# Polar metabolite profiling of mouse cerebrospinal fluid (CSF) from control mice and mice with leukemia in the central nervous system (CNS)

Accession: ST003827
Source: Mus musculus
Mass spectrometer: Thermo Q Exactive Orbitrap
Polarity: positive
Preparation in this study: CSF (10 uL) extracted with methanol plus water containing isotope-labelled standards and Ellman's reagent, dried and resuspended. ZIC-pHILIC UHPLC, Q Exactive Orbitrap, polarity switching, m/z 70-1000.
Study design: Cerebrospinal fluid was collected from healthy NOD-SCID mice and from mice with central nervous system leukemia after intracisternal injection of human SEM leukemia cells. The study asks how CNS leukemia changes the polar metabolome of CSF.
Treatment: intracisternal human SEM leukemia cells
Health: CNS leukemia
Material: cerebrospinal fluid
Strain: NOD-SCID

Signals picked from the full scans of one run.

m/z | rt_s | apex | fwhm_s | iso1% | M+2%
147.029 | 486 | 3.1e5 | 10 | - | -
112.076 | 486 | 3.0e5 | 17 | - | -
339.139 | 487 | 9.9e5 | 29 | - | -
244.100 | 487 | 4.6e5 | 14 | - | -
240.107 | 487 | 3.1e5 | 21 | - | -
329.061 | 489 | 2.1e6 | 13 | - | -
265.111 | 489 | 1.7e6 | 36 | - | -
398.130 | 489 | 1.6e6 | 11 | - | -
253.102 | 489 | 1.1e6 | 37 | - | -
389.118 | 489 | 1.1e6 | 27 | - | -
194.056 | 489 | 7.4e5 | 14 | - | -
318.129 | 489 | 5.9e5 | 16 | - | -
190.034 | 489 | 5.8e5 | 68 | - | -
267.118 | 489 | 5.2e5 | 22 | - | -
194.066 | 489 | 5.1e5 | 17 | - | -
354.139 | 489 | 4.9e5 | 71 | - | -
351.042 | 489 | 4.7e5 | 8 | - | -
374.119 | 489 | 4.5e5 | 13 | - | -
112.112 | 489 | 4.5e5 | 70 | - | -
312.091 | 489 | 4.4e5 | 32 | - | -
230.102 | 489 | 2.4e5 | 14 | - | -
309.128 | 489 | 2.4e5 | 17 | - | -
316.102 | 491 | 2.1e6 | 22 | 21 | -
230.113 | 491 | 1.9e6 | 52 | - | -
262.128 | 491 | 1.6e6 | 19 | - | -
158.092 | 491 | 1.2e6 | 19 | - | -
127.039 | 491 | 1.1e6 | 19 | - | -
254.065 | 491 | 1.1e6 | 29 | - | -
104.111 | 491 | 1.0e6 | 17 | - | -
237.108 | 491 | 7.1e5 | 37 | - | -
342.081 | 491 | 6.0e5 | 81 | - | -
105.104 | 491 | 5.9e5 | 21 | - | -
281.133 | 491 | 4.8e5 | 11 | - | -
368.154 | 491 | 3.2e5 | 16 | - | -
436.144 | 491 | 2.9e5 | 48 | - | -
311.086 | 491 | 2.5e5 | 11 | - | -
212.055 | 492 | 1.6e6 | 17 | - | -
408.179 | 492 | 1.4e6 | 17 | - | -
287.075 | 492 | 6.2e5 | 32 | - | -
175.060 | 492 | 4.7e5 | 16 | - | -
